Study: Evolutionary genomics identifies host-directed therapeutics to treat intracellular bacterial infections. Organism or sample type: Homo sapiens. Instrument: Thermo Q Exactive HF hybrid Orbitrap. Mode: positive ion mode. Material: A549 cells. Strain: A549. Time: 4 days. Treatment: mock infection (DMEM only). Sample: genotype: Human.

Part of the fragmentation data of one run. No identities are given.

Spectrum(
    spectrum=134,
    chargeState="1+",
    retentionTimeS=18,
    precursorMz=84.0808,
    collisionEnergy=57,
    peaks=[(57.874, 804), (62.445, 881), (80.042, 999)]
)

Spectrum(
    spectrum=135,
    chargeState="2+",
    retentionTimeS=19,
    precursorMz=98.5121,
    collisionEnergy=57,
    peaks=[(66.334, 871), (75.652, 850), (90.871, 998), (94.870, 999), (106.629, 863), (156.103, 896), (179.374, 936)]
)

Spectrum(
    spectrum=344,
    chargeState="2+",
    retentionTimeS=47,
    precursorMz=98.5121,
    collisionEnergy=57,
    peaks=[(54.917, 855), (80.040, 847), (88.152, 827), (110.599, 922), (154.686, 999)]
)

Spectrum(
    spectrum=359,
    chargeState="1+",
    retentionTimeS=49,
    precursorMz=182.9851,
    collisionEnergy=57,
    peaks=[(54.067, 870), (63.690, 971), (82.927, 985), (106.337, 927), (129.469, 884), (134.736, 919), (177.664, 996), (179.389, 999)]
)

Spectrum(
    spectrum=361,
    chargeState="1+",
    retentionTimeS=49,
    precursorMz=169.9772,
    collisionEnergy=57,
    peaks=[(58.038, 772), (63.130, 700), (70.489, 999), (75.793, 892), (80.090, 767), (122.078, 786), (154.754, 926)]
)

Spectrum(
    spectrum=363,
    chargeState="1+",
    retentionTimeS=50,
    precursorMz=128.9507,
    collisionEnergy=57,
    peaks=[(54.069, 767), (57.265, 750), (91.574, 999), (93.644, 794)]
)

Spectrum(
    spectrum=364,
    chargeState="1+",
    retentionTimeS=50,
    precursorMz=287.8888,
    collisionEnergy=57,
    peaks=[(56.197, 990), (83.205, 790), (110.957, 794), (119.300, 789), (160.114, 999), (179.172, 744)]
)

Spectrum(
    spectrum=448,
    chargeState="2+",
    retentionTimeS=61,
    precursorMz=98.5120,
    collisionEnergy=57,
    peaks=[(50.910, 83), (55.136, 82), (55.935, 182), (56.942, 999), (57.935, 198), (62.017, 69), (65.417, 72), (72.937, 391), (83.982, 81), (84.946, 82), (87.004, 164), (90.948, 145), (100.293, 85), (113.964, 184), (131.974, 81), (174.954, 94), (187.286, 81)]
)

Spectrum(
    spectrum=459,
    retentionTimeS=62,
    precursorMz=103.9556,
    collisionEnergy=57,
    peaks=[(70.796, 999)]
)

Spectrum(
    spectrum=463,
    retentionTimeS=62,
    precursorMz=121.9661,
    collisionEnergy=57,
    peaks=[(54.034, 144), (62.929, 999), (79.054, 165), (121.966, 629)]
)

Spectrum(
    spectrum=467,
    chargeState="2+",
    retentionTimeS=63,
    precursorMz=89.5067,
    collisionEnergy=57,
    peaks=[(55.935, 97), (56.547, 25), (62.369, 24), (63.238, 23), (64.663, 27), (71.929, 39), (72.937, 479), (75.496, 84), (77.999, 126), (87.004, 767), (96.009, 63), (98.512, 30), (99.948, 85), (108.958, 120), (113.964, 999), (115.943, 45), (130.727, 24), (131.974, 204)]
)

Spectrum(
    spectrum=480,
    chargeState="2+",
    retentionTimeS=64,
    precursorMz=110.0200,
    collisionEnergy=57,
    peaks=[(61.377, 52), (72.501, 44), (72.937, 116), (77.999, 175), (87.004, 999), (90.948, 73), (96.009, 129), (113.964, 411), (131.975, 114), (172.999, 48)]
)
